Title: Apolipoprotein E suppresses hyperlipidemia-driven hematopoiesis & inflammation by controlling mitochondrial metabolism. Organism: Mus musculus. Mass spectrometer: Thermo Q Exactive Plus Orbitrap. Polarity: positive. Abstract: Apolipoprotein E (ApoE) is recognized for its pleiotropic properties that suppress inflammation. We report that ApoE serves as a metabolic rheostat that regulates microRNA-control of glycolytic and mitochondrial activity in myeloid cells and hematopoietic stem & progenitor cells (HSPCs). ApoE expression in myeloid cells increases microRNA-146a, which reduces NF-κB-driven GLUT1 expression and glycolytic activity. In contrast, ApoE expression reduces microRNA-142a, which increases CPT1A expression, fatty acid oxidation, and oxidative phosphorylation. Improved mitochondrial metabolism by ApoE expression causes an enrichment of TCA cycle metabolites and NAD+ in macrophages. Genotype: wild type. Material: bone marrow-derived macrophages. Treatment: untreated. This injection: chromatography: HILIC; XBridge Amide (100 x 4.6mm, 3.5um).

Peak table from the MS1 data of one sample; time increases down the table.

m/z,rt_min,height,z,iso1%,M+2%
232.067,10.49,7.8e5,-,-,-
766.561,10.49,6.8e5,2,76,-
701.200,10.49,5.6e5,-,-,-
490.646,10.49,5.0e5,-,-,-
171.076,10.49,4.7e5,-,-,-
553.168,10.49,4.6e5,-,-,-
776.153,10.49,4.2e5,-,-,-
268.966,10.49,3.6e5,-,-,-
644.059,10.49,3.6e5,-,-,-
207.014,10.49,3.5e5,-,-,-
809.585,10.49,2.9e5,-,-,-
90.977,10.49,2.8e5,-,-,-
192.038,10.49,2.5e5,-,-,-
202.180,10.49,2.2e5,-,-,-
203.978,10.49,1.9e5,-,-,-
602.557,10.52,1.6e6,2,48,-
104.996,10.52,1.6e6,-,-,-
854.111,10.52,1.3e6,1,27,-
449.645,10.52,8.8e5,2,38,-
187.023,10.52,6.1e5,-,-,-
587.007,10.52,5.4e5,-,-,-
694.150,10.52,5.2e5,-,-,-
298.064,10.52,3.8e5,-,-,-
726.062,10.52,3.3e5,-,-,-
159.113,10.52,2.5e5,-,-,-
101.071,10.52,2.1e5,-,-,-
105.022,10.52,2.1e5,-,-,-
168.100,10.55,4.9e5,-,-,-
251.033,10.55,2.9e5,-,-,-
146.117,10.58,1.5e6,-,-,-
252.967,10.58,4.4e5,-,-,-
156.077,10.58,3.8e5,-,-,-
445.005,10.58,3.5e5,-,-,-
676.996,10.60,1.5e6,1,59,-
245.001,10.60,1.4e6,-,-,-
758.998,10.60,1.3e6,1,75,-
232.017,10.60,1.2e6,-,-,-
478.026,10.60,1.1e6,-,-,-
841.002,10.60,1.0e6,1,48,-
642.031,10.60,7.2e5,-,-,-
198.996,10.60,6.6e5,-,-,-
177.014,10.60,6.1e5,-,-,-
363.001,10.60,6.1e5,-,-,-
146.013,10.60,5.9e5,-,-,-
280.998,10.60,4.7e5,-,-,-
204.025,10.60,4.7e5,-,-,-
268.952,10.60,3.9e5,-,-,-
314.020,10.63,1.5e6,-,-,-
560.028,10.63,8.6e5,-,-,-
409.963,10.63,2.6e5,-,-,-
396.023,10.66,1.1e6,-,-,-
749.489,10.66,8.4e5,-,-,-
691.493,10.66,7.6e5,-,-,-
719.006,10.66,6.5e5,-,-,-
806.036,10.66,4.1e5,-,-,-
200.041,10.68,4.6e5,-,-,-
724.032,10.68,4.3e5,-,-,-
64.021,10.68,4.0e5,-,-,-
128.750,10.68,3.3e5,-,-,-
268.948,10.71,5.1e5,-,-,-
119.058,10.71,3.3e5,-,-,-
81.988,10.71,2.6e5,-,-,-
846.026,10.71,2.5e5,-,-,-
66.333,10.74,1.6e6,-,-,-
830.991,10.74,1.2e6,-,-,-
702.974,10.74,1.1e6,-,-,-
67.248,10.74,9.5e5,-,-,-
87.749,10.74,5.3e5,-,-,-
160.133,10.74,5.1e5,-,-,-
75.556,10.74,2.6e5,-,-,-
171.149,10.74,2.1e5,-,-,-
187.090,10.77,5.9e5,-,-,-
749.990,10.77,4.3e5,-,-,-
810.005,10.77,3.1e5,-,-,-
66.445,10.77,2.7e5,-,-,-
64.013,10.79,6.8e5,-,-,-
104.980,10.79,4.5e5,-,-,-
269.460,10.79,2.5e5,-,-,-
216.063,10.82,1.2e6,-,-,-
752.043,10.82,8.3e5,-,-,-
187.012,10.82,5.5e5,-,-,-
667.989,10.82,5.2e5,-,-,-
354.009,10.82,5.1e5,-,-,-
268.838,10.82,4.7e5,-,-,-
858.991,10.82,3.1e5,-,-,-
573.969,10.82,3.0e5,-,-,-
674.526,10.82,2.9e5,-,-,-
506.036,10.85,1.4e6,-,-,-
588.039,10.85,1.2e6,-,-,-
670.042,10.85,1.0e6,-,-,-
514.967,10.85,8.9e5,-,-,-
772.995,10.85,7.6e5,-,-,-
756.529,10.85,4.9e5,-,-,-
834.045,10.85,4.2e5,-,-,-
721.518,10.85,3.8e5,-,-,-
715.528,10.85,3.6e5,-,-,-
434.984,10.85,3.2e5,-,-,-
350.927,10.85,2.2e5,-,-,-
516.987,10.87,8.6e5,-,-,-
269.022,10.87,8.1e5,-,-,-
872.494,10.87,5.6e5,-,-,-
186.965,10.87,5.3e5,-,-,-
268.970,10.87,5.2e5,-,-,-
228.983,10.87,4.6e5,-,-,-
268.979,10.90,1.6e6,-,-,-
803.020,10.90,1.3e6,-,-,-
597.512,10.90,1.1e6,-,-,-
433.029,10.90,9.1e5,-,-,-
350.972,10.90,6.7e5,-,-,-
187.090,10.90,5.3e5,-,-,-
148.023,10.90,5.0e5,-,-,-
105.032,10.90,4.8e5,-,-,-
186.926,10.90,2.3e5,-,-,-
820.970,10.90,2.2e5,-,-,-
80.001,10.90,1.5e5,-,-,-
432.965,10.93,6.7e5,-,-,-
790.991,10.93,4.7e5,-,-,-
682.020,10.93,4.3e5,-,-,-
185.810,10.93,2.7e5,-,-,-
568.491,10.96,5.3e5,-,-,-
436.012,10.96,5.1e5,-,-,-
854.997,10.96,5.1e5,-,-,-
527.490,10.96,5.0e5,-,-,-
202.180,10.96,2.9e5,-,-,-
350.760,10.96,2.8e5,-,-,-
74.096,10.96,2.4e5,-,-,-
515.048,10.98,7.8e5,-,-,-
597.059,10.98,6.9e5,-,-,-
93.668,10.98,6.7e5,-,-,-
764.022,10.98,3.5e5,-,-,-
106.972,10.98,3.0e5,-,-,-
609.491,11.01,4.0e5,-,-,-
104.997,11.04,1.4e6,-,-,-
351.019,11.04,1.1e6,-,-,-
187.009,11.04,7.7e5,-,-,-
515.039,11.04,7.4e5,-,-,-
64.022,11.04,4.7e5,-,-,-
245.958,11.04,2.9e5,-,-,-
105.082,11.04,2.5e5,-,-,-
866.978,11.07,5.8e5,-,-,-
64.035,11.07,5.5e5,-,-,-
105.033,11.07,5.0e5,-,-,-
104.998,11.07,4.5e5,-,-,-
433.044,11.07,4.3e5,-,-,-
679.071,11.07,3.9e5,-,-,-
769.001,11.07,3.8e5,-,-,-
130.050,11.07,2.2e5,-,-,-
70.889,11.07,1.3e5,-,-,-
774.520,11.09,1.7e6,-,-,-
351.024,11.09,1.6e6,-,-,-
610.515,11.09,1.1e6,2,44,-
269.018,11.09,1.0e6,-,-,-
569.514,11.09,5.9e5,-,-,-
186.967,11.09,5.4e5,-,-,-
556.995,11.09,5.3e5,-,-,-
693.019,11.09,4.9e5,-,-,-
762.491,11.09,4.1e5,-,-,-
233.051,11.09,4.0e5,-,-,-
857.025,11.09,3.7e5,-,-,-
331.111,11.09,2.5e5,-,-,-
856.524,11.12,1.3e6,-,-,-
608.991,11.12,1.2e6,-,-,-
815.522,11.12,1.0e6,2,106,-
544.483,11.12,8.2e5,2,46,-
652.018,11.12,7.3e5,-,-,-
734.020,11.12,6.7e5,-,-,-
775.021,11.12,6.6e5,-,-,-
469.328,11.12,5.0e5,-,-,-
255.033,11.12,4.4e5,-,-,-
190.003,11.12,2.1e5,-,-,-
585.485,11.15,8.6e5,-,-,-
146.013,11.15,5.6e5,-,-,-
846.025,11.15,3.4e5,-,-,-
432.956,11.15,2.7e5,-,-,-
884.520,11.17,1.6e6,-,-,-
649.992,11.17,1.1e6,2,49,-
620.971,11.17,1.1e6,1,18,-
731.994,11.17,9.5e5,-,-,-
690.993,11.17,8.2e5,-,-,-
272.006,11.17,6.1e5,-,-,-
708.988,11.17,5.1e5,-,-,-
721.018,11.20,1.0e6,-,-,-
667.487,11.20,8.6e5,-,-,-
64.011,11.20,3.8e5,-,-,-
728.000,11.20,3.0e5,-,-,-
539.971,11.20,2.3e5,-,-,-
374.963,11.23,1.6e6,-,-,-
456.966,11.23,8.3e5,-,-,-
187.026,11.23,5.0e5,-,-,-
269.050,11.23,4.6e5,-,-,-
573.992,11.23,3.9e5,-,-,-
773.496,11.23,3.1e5,-,-,-
186.925,11.23,2.0e5,-,-,-
871.993,11.26,1.2e6,1,29,-
474.006,11.26,4.2e5,-,-,-
721.519,11.26,2.8e5,-,-,-
409.963,11.26,2.6e5,-,-,-
567.989,11.28,1.6e6,-,-,-
538.969,11.28,1.3e6,-,-,-
146.016,11.28,1.0e6,-,-,-
708.488,11.28,8.8e5,-,-,-
813.996,11.28,7.1e5,-,-,-
186.963,11.28,5.9e5,-,-,-
269.046,11.28,5.0e5,-,-,-
585.985,11.28,4.9e5,-,-,-
732.495,11.28,4.5e5,-,-,-
105.032,11.28,3.7e5,-,-,-
187.017,11.28,3.5e5,-,-,-
598.991,11.28,3.0e5,-,-,-
269.035,11.28,2.7e5,-,-,-
858.989,11.28,2.7e5,-,-,-
784.976,11.31,1.0e6,-,-,-
432.980,11.31,6.9e5,-,-,-
105.032,11.31,4.1e5,-,-,-
62.486,11.31,2.3e5,-,-,-
187.064,11.31,1.8e5,-,-,-
245.958,11.31,1.6e5,-,-,-
64.978,11.31,1.3e5,-,-,-
767.512,11.34,6.4e5,-,-,-
849.513,11.34,5.4e5,-,-,-
186.903,11.34,5.3e5,-,-,-
808.512,11.34,5.0e5,-,-,-
104.953,11.34,4.7e5,-,-,-
726.512,11.34,4.5e5,-,-,-
449.982,11.34,2.5e5,-,-,-
64.035,11.34,2.2e5,-,-,-
105.021,11.34,1.2e5,-,-,-
774.010,11.36,1.5e6,1,22,-
856.013,11.36,1.2e6,-,-,-
685.509,11.36,8.9e5,-,-,-
603.508,11.36,6.9e5,-,-,-
364.981,11.36,6.6e5,-,-,-
286.970,11.36,6.3e5,-,-,-
644.508,11.36,6.3e5,-,-,-
104.998,11.36,5.3e5,-,-,-
367.978,11.36,4.2e5,-,-,-
638.997,11.36,3.1e5,-,-,-
528.987,11.36,3.0e5,-,-,-
171.022,11.36,2.7e5,-,-,-
368.973,11.36,2.5e5,-,-,-
176.066,11.36,2.2e5,-,-,-
217.006,11.36,2.2e5,-,-,-
574.489,11.36,2.1e5,-,-,-
721.001,11.36,2.1e5,-,-,-
200.975,11.39,1.2e6,-,-,-
282.978,11.39,9.5e5,-,-,-
270.978,11.39,5.8e5,-,-,-
446.985,11.39,4.8e5,-,-,-
241.017,11.39,4.1e5,-,-,-
293.963,11.39,1.8e5,-,-,-
260.996,11.39,1.6e5,-,-,-
333.028,11.42,1.1e6,-,-,-
355.010,11.42,1.1e6,-,-,-
376.992,11.42,1.1e6,-,-,-
219.035,11.42,1.0e6,-,-,-
540.999,11.42,5.3e5,-,-,-
458.995,11.42,5.0e5,-,-,-
257.949,11.42,4.8e5,-,-,-
623.000,11.42,3.7e5,-,-,-
321.986,11.42,3.2e5,-,-,-
215.965,11.42,2.9e5,-,-,-
297.968,11.42,2.7e5,-,-,-
178.059,11.42,2.5e5,-,-,-
105.006,11.42,2.4e5,-,-,-
503.958,11.42,2.4e5,-,-,-
421.955,11.42,2.4e5,-,-,-
715.970,11.42,2.1e5,-,-,-
275.986,11.42,1.9e5,-,-,-
551.964,11.42,1.8e5,-,-,-
585.961,11.42,1.4e5,-,-,-
148.060,11.45,1.0e6,-,-,-
193.983,11.45,6.0e5,-,-,-
417.117,11.45,4.8e5,-,-,-
235.967,11.45,4.3e5,-,-,-
239.983,11.45,4.1e5,-,-,-
439.099,11.45,3.9e5,-,-,-
339.952,11.45,3.2e5,-,-,-
461.081,11.45,3.1e5,-,-,-
483.063,11.45,1.6e5,-,-,-
529.982,11.45,1.5e5,-,-,-
259.947,11.45,1.5e5,-,-,-
150.014,11.45,1.2e5,-,-,-
447.979,11.45,1.1e5,-,-,-
355.046,11.45,8.7e4,-,-,-
252.108,11.47,4.1e5,-,-,-
422.080,11.47,2.3e5,-,-,-
146.026,11.47,2.3e5,-,-,-
64.022,11.47,2.0e5,-,-,-
318.032,11.47,1.9e5,-,-,-
274.069,11.47,1.6e5,-,-,-
268.836,11.47,1.0e5,-,-,-
354.077,11.50,7.6e5,1,14,-
378.116,11.50,7.2e5,-,-,-
400.098,11.50,4.5e5,-,-,-
162.076,11.50,3.3e5,-,-,-
376.059,11.50,2.7e5,-,-,-
458.062,11.50,2.0e5,-,-,-
304.061,11.50,1.8e5,-,-,-
274.090,11.50,1.6e5,-,-,-
296.051,11.50,1.5e5,-,-,-
273.044,11.50,1.3e5,-,-,-
504.083,11.50,1.3e5,-,-,-
444.098,11.50,1.0e5,-,-,-
262.925,11.50,8.7e4,-,-,-
332.095,11.53,1.0e6,1,17,-
251.032,11.53,4.3e5,-,-,-
375.098,11.53,2.9e5,-,-,-
123.972,11.53,2.2e5,-,-,-
402.097,11.53,2.2e5,-,-,-
330.098,11.53,2.1e5,-,-,-
147.998,11.53,1.5e5,-,-,-
209.003,11.53,1.4e5,-,-,-
187.091,11.53,1.3e5,-,-,-
590.993,11.53,1.3e5,-,-,-
540.065,11.53,1.2e5,-,-,-
180.987,11.53,9.4e4,-,-,-
345.098,11.53,7.5e4,-,-,-
118.086,11.56,1.6e6,-,-,-
362.095,11.56,3.6e5,-,-,-
457.161,11.56,1.7e5,-,-,-
292.102,11.56,1.2e5,-,-,-
298.101,11.56,1.1e5,-,-,-
287.009,11.56,1.1e5,-,-,-
304.008,11.56,8.3e4,-,-,-
105.082,11.56,5.2e4,-,-,-
280.092,11.58,1.0e6,-,-,-
386.124,11.58,5.9e5,1,17,-
288.087,11.58,5.1e5,-,-,-
194.079,11.58,4.5e5,-,-,-
430.161,11.58,2.9e5,-,-,-
315.087,11.58,2.7e5,-,-,-
349.074,11.58,2.5e5,-,-,-
191.040,11.58,2.5e5,-,-,-
334.137,11.58,2.3e5,-,-,-
329.007,11.58,2.3e5,-,-,-
67.042,11.58,1.7e5,-,-,-
302.103,11.58,1.7e5,-,-,-
296.065,11.58,1.7e5,-,-,-
222.074,11.58,1.5e5,-,-,-
331.061,11.58,1.5e5,-,-,-
276.119,11.58,1.4e5,-,-,-
316.082,11.58,1.4e5,-,-,-
344.113,11.58,1.2e5,-,-,-
390.937,11.58,1.1e5,-,-,-
136.048,11.58,1.1e5,-,-,-
328.035,11.58,9.3e4,-,-,-
268.189,11.58,8.7e4,-,-,-
151.084,11.58,8.0e4,-,-,-
246.933,11.58,7.7e4,-,-,-
350.111,11.58,7.4e4,-,-,-
410.940,11.58,6.6e4,-,-,-
263.101,11.58,6.4e4,-,-,-
322.952,11.58,6.1e4,-,-,-
265.116,11.61,1.3e6,1,11,-
359.124,11.61,8.3e5,1,16,-
281.090,11.61,5.0e5,1,17,-
104.107,11.61,3.0e5,-,-,-
260.928,11.61,2.6e5,-,-,-
146.026,11.61,1.9e5,-,-,-
268.915,11.61,1.7e5,-,-,-
336.153,11.61,1.7e5,-,-,-
300.969,11.61,1.5e5,-,-,-
303.087,11.61,7.0e4,-,-,-
292.127,11.61,6.7e4,-,-,-
187.004,11.64,6.1e5,-,-,-
62.982,11.64,4.8e5,-,-,-
308.933,11.64,2.5e5,-,-,-
202.944,11.64,1.8e5,-,-,-
278.100,11.64,1.4e5,-,-,-
250.178,11.64,1.0e5,-,-,-
210.053,11.64,8.5e4,-,-,-
352.126,11.64,8.4e4,-,-,-
350.918,11.64,8.4e4,-,-,-
132.987,11.64,7.5e4,-,-,-
294.939,11.64,6.5e4,-,-,-
437.235,11.64,6.0e4,-,-,-
293.072,11.67,6.1e5,1,17,-
271.090,11.67,6.1e5,-,-,-
204.967,11.67,5.0e5,-,-,-
315.054,11.67,4.2e5,-,-,-
247.004,11.67,3.4e5,1,13,-
308.091,11.67,2.9e5,-,-,-
426.987,11.67,2.3e5,-,-,-
330.073,11.67,1.1e5,-,-,-
64.022,11.67,1.1e5,-,-,-
220.910,11.67,1.0e5,-,-,-
411.010,11.67,9.6e4,-,-,-
479.060,11.67,7.8e4,-,-,-
204.941,11.67,7.1e4,-,-,-
164.977,11.67,7.0e4,-,-,-
348.070,11.70,9.6e5,-,-,-
370.052,11.70,4.9e5,-,-,-
106.972,11.70,4.0e5,-,-,-
392.034,11.70,2.9e5,-,-,-
242.962,11.70,2.3e5,-,-,-
161.993,11.70,1.8e5,-,-,-
325.999,11.70,1.7e5,-,-,-
397.057,11.70,1.4e5,-,-,-
250.949,11.70,1.1e5,-,-,-
126.022,11.70,1.0e5,-,-,-
